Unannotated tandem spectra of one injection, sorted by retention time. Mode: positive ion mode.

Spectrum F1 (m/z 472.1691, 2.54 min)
strong (>30%): 160.0113 295.1123
medium (5-30%): 104.0297 113.9983 122.0431 164.0399 229.0413 257.0392 296.1158 351.0882
weak (<5%): 183.0121 191.0539

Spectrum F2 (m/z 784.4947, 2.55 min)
strong (>30%): 133.0506 160.0116 295.1128
medium (5-30%): 89.0156 106.0238 122.0403 174.0280 177.0828 296.1164 313.1242 317.1344 325.1080 343.1153 351.1726 369.1006 417.1592 457.1541 472.1682

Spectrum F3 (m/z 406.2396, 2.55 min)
strong (>30%): 133.0511 147.0584 160.0106 175.0570 404.2363 406.2422
medium (5-30%): 89.0158 106.0250 109.0633 115.0368 123.0429 135.0446 153.0584 177.0833 239.1228 247.1118 388.2139 404.1851

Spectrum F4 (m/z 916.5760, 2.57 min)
strong (>30%): 89.0157 133.0499 177.0834
medium (5-30%): 86.9993 131.0354 134.0537 160.0116 175.0678 221.1147 295.1124 343.1188 369.0995 472.1709 479.1726 480.1774 899.5520 900.5502 916.5778

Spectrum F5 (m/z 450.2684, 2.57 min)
strong (>30%): 89.0155 122.0337 123.0409 133.0509 207.0668 208.0707 447.2008 448.2014
medium (5-30%): 106.0246 132.0086 139.0636 177.0841 195.0867 219.0322 235.0767 250.1173 281.0987 450.2634

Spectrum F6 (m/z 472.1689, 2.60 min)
strong (>30%): 160.0112 295.1125
medium (5-30%): 104.0292 107.0089 113.9982 122.0427 136.9996 164.0400 183.0113 191.0533 229.0409 257.0395 296.1162
weak (<5%): 211.0292 351.0906

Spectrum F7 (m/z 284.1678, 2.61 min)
strong (>30%): 81.0240 83.9996 95.0427 130.0140
medium (5-30%): 69.0213 79.0083 82.0277 93.0263 102.0134 107.0452 109.0617 119.0466 123.0422 131.0497 133.0647 137.0977 147.0828 148.0273

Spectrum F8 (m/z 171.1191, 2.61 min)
strong (>30%): 71.9960 89.0273 155.0284
medium (5-30%): 83.0421 91.0101 104.0096 105.0045 123.0428 128.0242 129.0314 138.9839 141.0331 153.0379 155.0538 156.0294 164.0208 168.0378 171.1178

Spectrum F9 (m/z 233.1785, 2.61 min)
strong (>30%): 151.0902 233.1788
medium (5-30%): 68.9959 83.0401 152.0937

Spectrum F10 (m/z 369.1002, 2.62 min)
strong (>30%): 113.9982 128.0162 160.0115 174.0291 193.0704
medium (5-30%): 86.9816 99.9975 107.0087 124.9974 129.0195 136.0407 136.9992 146.0296 161.0152 190.0591 229.0414 279.0984 325.1075

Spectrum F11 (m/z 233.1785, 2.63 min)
strong (>30%): 68.9957 151.0902 233.1795
medium (5-30%): 83.0403 91.0105 105.0288 109.0250 117.0318 119.0465 129.0335 131.0479 142.0443 143.0521 152.0934 157.0667 159.0861 161.0747 173.0661

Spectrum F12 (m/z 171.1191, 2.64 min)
strong (>30%): 71.9963 83.0407
medium (5-30%): 89.0268 91.0112 115.0145 123.0428 128.0140 141.0334 143.0524 155.0277 171.1199
weak (<5%): 73.0002 105.0295 145.0675

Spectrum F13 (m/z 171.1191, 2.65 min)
strong (>30%): 71.9962
medium (5-30%): 83.0401 89.0268 171.1197
weak (<5%): 141.0361

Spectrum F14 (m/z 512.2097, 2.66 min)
strong (>30%): 106.0249 116.0319 123.0416 124.0496 132.0301 158.0495 175.0788 253.0914 265.0783 281.0893 314.0719 512.2102
medium (5-30%): 110.0314 132.0082 160.0113 282.0930 310.1045 334.1247

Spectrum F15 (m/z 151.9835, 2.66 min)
strong (>30%): 80.0041 108.9705 118.9972 123.9844 151.9838
medium (5-30%): 64.9883 89.9899 90.9974 92.0070 96.9700 105.0048 107.0446 124.9858 133.9692
weak (<5%): 95.0063 107.9608 108.0385 120.0035

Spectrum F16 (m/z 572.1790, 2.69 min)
strong (>30%): 106.0248 128.0162 160.0116 174.0290 201.0399 259.0520 265.0782 310.1030 333.0768
medium (5-30%): 113.9980 132.0088 173.0412 191.0576 257.1092 292.0916 334.0816 350.1043 528.1873

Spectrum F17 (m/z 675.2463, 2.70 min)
strong (>30%): 122.0422 160.0115 257.1082 278.1714 325.2142 333.0750 389.1270 498.1942
medium (5-30%): 106.0251 161.0616 258.1136 265.0774 310.1016 339.0834 373.1290 453.1711 480.1816 499.1952

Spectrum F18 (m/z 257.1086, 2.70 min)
strong (>30%): 164.0397 169.0576 185.0803 186.0885 197.0562 199.0615 200.0683 201.1129 212.0826 213.0417 213.0782 214.0856 227.0580 228.0658 229.1115 241.0758 242.0820
medium (5-30%): 184.0836

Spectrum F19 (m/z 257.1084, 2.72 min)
strong (>30%): 111.0037 169.0579 185.0795 186.0864 197.0565 199.0619 200.0682 201.1132 212.0833 213.0424 213.0788 214.0862 227.0592 228.0668 229.1111 241.0762 242.0826
medium (5-30%): 121.0634

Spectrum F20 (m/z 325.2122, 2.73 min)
strong (>30%): 91.0110 105.0291 107.0457 109.0245 119.0477 121.0263 123.0432 133.0289 135.0450 145.0679 147.0473 149.0629 151.0437 161.0643 172.0665 175.0824 233.1420 235.0649

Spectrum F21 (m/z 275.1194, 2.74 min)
strong (>30%): 91.0106 105.0291 117.0314 155.0537 178.0491 179.0569 191.0585 203.0599 205.0755 218.0852 233.1105
medium (5-30%): 115.0154 129.0333 192.0655 193.0742 204.0674 217.0768 219.0336

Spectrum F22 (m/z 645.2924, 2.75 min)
strong (>30%): 373.1287
medium (5-30%): 278.1725 313.1035 341.1006 374.1318

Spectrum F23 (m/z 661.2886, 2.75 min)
strong (>30%): 278.1724 373.1278
medium (5-30%): 106.0243 160.0118 233.1101 279.1758 339.0838 341.1000 374.1319 389.1249 390.1273
weak (<5%): 281.0875 340.0862

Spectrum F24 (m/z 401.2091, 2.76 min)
strong (>30%): 331.1953
medium (5-30%): 332.1988
weak (<5%): 123.0428 139.0408 401.2056

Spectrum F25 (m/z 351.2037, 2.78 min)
strong (>30%): 109.0612 123.0428 131.0496 133.0295 133.0654 135.0455 151.0420
medium (5-30%): 105.0302 107.0451 109.0253 119.0477 137.0619 145.0670 149.0633 161.0274 161.0632 179.0427 187.0835

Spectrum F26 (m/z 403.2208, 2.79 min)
strong (>30%): 331.1961 403.2218
medium (5-30%): 109.0612 123.0431 131.0501 133.0663 137.0611 145.0689 159.0843 161.0640 301.2102 329.1795 332.1982 401.2044
weak (<5%): 95.0423 119.0483 121.0630 149.0618

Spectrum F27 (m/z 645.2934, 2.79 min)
strong (>30%): 373.1290
medium (5-30%): 278.1721 313.1019 341.1009 374.1328
weak (<5%): 160.0103

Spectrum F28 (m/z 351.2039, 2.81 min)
strong (>30%): 107.0454 109.0613 135.0453
medium (5-30%): 105.0289 119.0475 123.0426 133.0289 133.0649 137.0615 149.0630 151.0427 159.0485 161.0652 163.0448 177.0623 179.0427 187.0841 351.2025

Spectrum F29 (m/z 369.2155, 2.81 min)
strong (>30%): 123.0430 129.0553 133.0292 135.0450 159.0485 161.0652 185.0680 187.0847 351.2047
medium (5-30%): 121.0271 133.0493 147.0479 173.0673 175.0833 201.1017 212.0961 219.1138 245.1324

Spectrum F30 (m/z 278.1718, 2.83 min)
strong (>30%): 91.0106 105.0288 117.0316 129.0328 155.0525 178.0492 191.0581 203.0605 205.0762 218.0853 233.1102 278.1730
medium (5-30%): 115.0148 119.0470 145.0666 179.0563 192.0652 204.0667

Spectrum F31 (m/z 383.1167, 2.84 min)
strong (>30%): 113.9982 160.0113 182.0213
medium (5-30%): 123.0431 124.9973 136.9997 161.0147 183.0132 194.0228 211.0289 229.0415 236.0156 250.0916 257.0398
weak (<5%): 107.0088 172.0124 184.0169 213.0443

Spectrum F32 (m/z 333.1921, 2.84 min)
strong (>30%): 151.0427
medium (5-30%): 107.0451 109.0612 119.0472 121.0633 123.0432 131.0492 135.0449 147.0472 149.0626 152.0461 173.1023 175.0464 175.0820 189.1000 190.1068 201.1019 207.1136

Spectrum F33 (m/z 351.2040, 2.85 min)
strong (>30%): 107.0448 109.0611 135.0452 137.0612 233.1677
medium (5-30%): 95.0064 125.0586 133.0654 149.0628 151.0424 153.0585 159.0490 161.0647 163.0443 177.0623 179.0777 217.1345 234.1714

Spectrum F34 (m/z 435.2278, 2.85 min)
strong (>30%): 405.2162 435.2289
medium (5-30%): 160.0119 333.1534 406.2193
weak (<5%): 123.0427 155.0367

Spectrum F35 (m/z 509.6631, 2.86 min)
strong (>30%): 160.0114 265.1218
medium (5-30%): 106.0247 111.0410 113.0204 113.9982 121.0622 123.0429 131.0335 153.0224 153.0591 159.0845 179.0781 257.1077 320.0924 333.0759 507.2525 507.2926

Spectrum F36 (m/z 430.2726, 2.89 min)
strong (>30%): 109.0246 109.0611 123.0439 129.0553 135.0454 137.0606
medium (5-30%): 95.0428 97.0227 119.0476 125.0588 131.0497 133.0656 145.0666 151.0433 159.0844 161.0664 173.0454 231.1146

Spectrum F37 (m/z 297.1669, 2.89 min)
strong (>30%): 105.0289 107.0452 119.0478 123.0430 131.0495 133.0653 137.0618 143.0509 145.0671 156.0610 157.0693 159.0487 159.0851 169.0655 171.0862 183.0882 195.0894 215.1203

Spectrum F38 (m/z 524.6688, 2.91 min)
strong (>30%): 160.0111 333.0769
medium (5-30%): 106.0244 113.9981 161.0139 162.0087 173.0422 191.0545 201.0403 208.0838 217.0398 233.0891 259.0518 334.0787
weak (<5%): 287.0690 381.1448

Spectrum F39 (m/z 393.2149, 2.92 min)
strong (>30%): 391.1996 393.2149
medium (5-30%): 111.0016 113.0209 123.0430 145.0669 156.0434 161.0649 307.1365
weak (<5%): 107.0444 109.0245 121.0261 121.0636 135.0448 151.0434 159.0846 173.0284 306.1265

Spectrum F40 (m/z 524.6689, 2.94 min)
strong (>30%): 160.0114 333.0767
medium (5-30%): 106.0244 113.9984 161.0139 162.0079 173.0416 191.0548 201.0399 208.0835 217.0400 259.0513 334.0804
weak (<5%): 163.0549 213.0410

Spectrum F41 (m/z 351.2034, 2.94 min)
strong (>30%): 105.0283 109.0607 119.0471 121.0641 123.0441 133.0660 135.0460 137.0608 145.0671 147.0834 149.0247 149.0629 159.0850 161.0653 177.0632 233.1315 349.1853 351.1983

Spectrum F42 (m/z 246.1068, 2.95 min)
strong (>30%): 91.0107 198.1591 246.1063
medium (5-30%): 117.0308 142.0303 142.0885 160.0446 179.0430
weak (<5%): 105.0288 115.0158 119.0472 129.0340 144.0567 161.0486 168.0501 199.1613 231.0777 244.0905

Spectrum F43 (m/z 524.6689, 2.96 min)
strong (>30%): 160.0115 333.0770
medium (5-30%): 106.0246 113.9981 161.0148 162.0086 173.0420 191.0538 201.0402 208.0832 217.0404 259.0519 334.0806
weak (<5%): 163.0556 200.2113 213.0415 287.0675 381.1467

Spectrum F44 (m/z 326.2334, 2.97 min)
strong (>30%): 119.0474 281.1724
medium (5-30%): 91.0110 107.0087 107.0452 109.0616 111.0780 121.0273 121.0633 123.0430 129.0916 133.0293 135.0449 137.0605 149.0642 159.0856 203.1172 282.1762

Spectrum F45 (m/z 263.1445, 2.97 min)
strong (>30%): 105.0288 107.0081 119.0485 133.0656 161.0650 165.0244 207.0766
medium (5-30%): 91.0099 121.0631 123.0435 131.0491 133.0285 135.0461 143.0526 145.0674 147.0476 159.0860 179.0422

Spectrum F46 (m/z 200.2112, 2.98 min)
strong (>30%): 198.1580 200.2108
medium (5-30%): 79.0086 83.0399 91.0109 93.0253 97.0204 105.0019 106.0244 117.0316 119.0475 129.0333 141.0353 142.0446 143.0524 144.0636 145.0683 170.9805

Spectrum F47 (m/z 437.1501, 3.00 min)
strong (>30%): 160.0114 435.2279
medium (5-30%): 106.0246 113.9982 147.0586 173.0419 175.0570 201.0394 215.0576 259.0523 333.0772
weak (<5%): 213.0417

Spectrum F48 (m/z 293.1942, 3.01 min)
strong (>30%): 107.0090 109.0611 119.0482 121.0273 121.0638 123.0429 133.0292 133.0651 135.0455 149.0637 161.0648
medium (5-30%): 105.0292 107.0455 137.0610 147.0478 159.0859 175.0827 237.1276

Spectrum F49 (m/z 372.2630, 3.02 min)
strong (>30%): 89.0155 121.0270 133.0291 133.0504 135.0451 149.0630 161.0646 175.0827 267.1403 281.1572
medium (5-30%): 107.0089 147.0467 147.0834 165.0606 219.1139 253.1234 268.1426 282.1612

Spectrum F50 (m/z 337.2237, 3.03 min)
strong (>30%): 89.0153 107.0086 121.0273 123.0432 133.0290 133.0635 135.0449 147.0474 149.0632 161.0651 175.0830 281.1566
medium (5-30%): 105.0290 107.0453 119.0477 133.0520 159.0848 254.1701

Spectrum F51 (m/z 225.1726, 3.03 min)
strong (>30%): 83.0404 107.0092 135.0451 143.0840 225.1732
medium (5-30%): 60.9893 91.0101 95.0065 100.0709 105.0289 107.0451 136.0482 144.0876
weak (<5%): 93.0262 121.0268

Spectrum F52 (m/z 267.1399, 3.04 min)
strong (>30%): 107.0085 135.0454
medium (5-30%): 93.0270 95.0056 95.0426 105.0294 107.0448 109.0251 109.0609 119.0485 121.0265 121.0632 123.0430 133.0302 133.0661 136.0488 137.0619 179.0425

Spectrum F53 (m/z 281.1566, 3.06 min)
strong (>30%): 107.0089 109.0605 133.0296 135.0450 137.0605 149.0635 229.0789
medium (5-30%): 91.0109 105.0287 119.0476 121.0264 121.0635 123.0427 133.0654 145.0321 145.0677 147.0461 159.0853

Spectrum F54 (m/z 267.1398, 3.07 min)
strong (>30%): 107.0089 135.0449 179.0422
medium (5-30%): 91.0113 95.0425 105.0294 107.0447 109.0248 109.0621 119.0476 121.0266 121.0633 123.0430 133.0290 151.0429 191.1160 197.0545 249.1290

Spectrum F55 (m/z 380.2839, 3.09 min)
strong (>30%): 281.1722
medium (5-30%): 119.0472 244.0909 282.1754
weak (<5%): 100.0700

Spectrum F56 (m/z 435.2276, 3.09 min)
strong (>30%): 435.2277
medium (5-30%): 125.9914 156.0069 350.1769 433.2122 433.2485
weak (<5%): 109.0245 121.0631 123.0424 123.0787 159.0847 169.0162 185.0148 207.0657 235.0756 291.1294 348.1429 417.2135

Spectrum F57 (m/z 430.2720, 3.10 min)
strong (>30%): 102.9975 109.0615 121.0627 123.0431 133.0297 135.0452 161.0639 350.1786
medium (5-30%): 107.0455 123.0791 147.0472 147.0851 151.0414 153.0569 159.0856 175.0828 325.1522 430.2773

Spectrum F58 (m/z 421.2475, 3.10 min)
strong (>30%): 419.2315 421.2477
medium (5-30%): 107.0469 109.0609 121.0626 123.0426 135.0455 137.0599 142.0261 145.0670 147.0830 149.0601 153.0582 155.0359 161.0645 171.0335 179.0778 418.2755

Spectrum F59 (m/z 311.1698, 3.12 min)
strong (>30%): 209.0922
medium (5-30%): 107.0446 109.0612 111.0042 119.0467 121.0630 123.0428 135.0445 147.0470 149.0634 153.0222 163.0815 173.0665 181.0940 191.0794 210.0954 223.1094 237.0898

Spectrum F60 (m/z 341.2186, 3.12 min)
strong (>30%): 107.0456 109.0611 119.0471 121.0630 123.0431 123.0794 135.0448 135.0815 137.0614 149.0999 151.0789 151.1149 173.0683 177.0988 339.2745
medium (5-30%): 98.9418 133.0652 153.0591

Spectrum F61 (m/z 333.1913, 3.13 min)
strong (>30%): 98.9423 151.0424
medium (5-30%): 107.0088 107.0460 109.0607 116.9567 123.0432 135.0448 157.0687 189.1002 331.1742 333.1908
weak (<5%): 121.0629 133.0652 137.0621 159.0851

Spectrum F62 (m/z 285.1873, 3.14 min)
strong (>30%): 95.0426 107.0459 109.0615 137.0606 185.0135 197.0161 241.0466 269.0811
medium (5-30%): 119.0471 121.0635 123.0792 133.0646 147.0829 151.0786 184.0058 203.1540 212.0399 254.0558

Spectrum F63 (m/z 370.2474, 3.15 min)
strong (>30%): 135.0449 191.0796 235.1111 267.1402 268.2449
medium (5-30%): 89.0159 121.0269 133.0509 147.0471 149.0629 161.0649 165.0604 173.0667 192.0831 209.0924 253.1229 268.1437 279.1418

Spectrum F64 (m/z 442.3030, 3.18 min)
strong (>30%): 265.1395 343.1927
medium (5-30%): 266.1429 344.1960
weak (<5%): 187.0840

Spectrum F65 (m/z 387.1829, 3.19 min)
strong (>30%): 174.9865 331.1165
medium (5-30%): 83.0035 109.0614 121.0627 123.0430 147.0852 175.9896 192.9989 227.0233 231.0553 275.0494 332.1192
weak (<5%): 95.0430 98.9416 123.0794 331.1732

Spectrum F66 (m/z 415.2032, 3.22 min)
strong (>30%): 119.0474
medium (5-30%): 107.0451 109.0603 120.0509 135.0448 413.2786
weak (<5%): 133.0300 145.0680 199.0855

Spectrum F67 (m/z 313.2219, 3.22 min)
strong (>30%): 95.0425 109.0613 121.0637 123.0798 135.0818 149.0998
medium (5-30%): 81.0243 83.0401 107.0447 119.0476 123.0437 125.0589 133.0647 137.0620 137.0974 147.0843 151.1149 191.1527

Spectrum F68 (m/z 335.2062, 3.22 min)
strong (>30%): 123.0432 141.0203 151.0428 201.0648 335.2059
medium (5-30%): 95.0065 107.0454 109.0615 119.0479 123.0064 147.0853 151.0797 159.0858 175.0820 189.0991 247.1803 317.1941 333.1888

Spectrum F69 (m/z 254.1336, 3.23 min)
strong (>30%): 104.9925 122.0224
medium (5-30%): 67.0047 79.0076 91.0105 95.0429 105.0297 107.0456 109.0613 121.0629 123.0794 129.0342 131.0492 133.0652 135.0818 149.0988 174.0619 254.1333

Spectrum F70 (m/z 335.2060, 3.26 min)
strong (>30%): 95.0427 109.0612 119.0473 121.0642 123.0430 130.1220 137.0603 141.0218 145.0311 147.0834 159.0850 201.0648 333.1918 335.2054
medium (5-30%): 105.0297 135.0810 145.0654 281.0746

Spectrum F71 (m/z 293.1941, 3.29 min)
strong (>30%): 95.0433 107.0450 109.0609 119.0482 121.0633 133.0651 135.0816 137.0612 147.0840 151.0794 161.0658 175.0829 193.0954 209.0930
medium (5-30%): 159.0844 161.1013 165.0604 171.0884

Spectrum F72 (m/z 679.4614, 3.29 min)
strong (>30%): 679.4619
medium (5-30%): 335.2075 347.2084 677.4451
weak (<5%): 123.0429 155.0383 155.0722 195.0801 315.1785 331.1757 335.1538 337.0933 361.2254 363.2396 365.1843 365.2562 387.1950 389.2188

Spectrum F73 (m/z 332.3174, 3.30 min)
strong (>30%): 91.0107 240.2475 332.3179
medium (5-30%): 92.0139 109.0612 119.0476 133.0653 149.0267 194.0789 241.2502
weak (<5%): 104.9931

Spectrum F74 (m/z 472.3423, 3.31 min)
strong (>30%): 103.0344
medium (5-30%): 86.9993 101.0550 104.0377 119.0326 163.1022
weak (<5%): 89.0167 109.0616 123.0424 175.1053

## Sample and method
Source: Pseudo-nitzschia multistriata
MS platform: impact HD
Study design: and exo-metabolomes of different Pseudo-nitzschia multistriata diatom strains were profiled by LC-MS/MS. Cell pellets (endometabolome) and culture medium extracts (exometabolome) from many strains were analysed, together with medium blanks and QC runs.
Material: culture supernatant (exometabolome)
Extract: methanol; C18 solid phase extraction
Data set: Pseudo-nitzschia multistriata
Tags: Pseudo-nitzschia, Natural Products, Endometabolome, Exometabolome
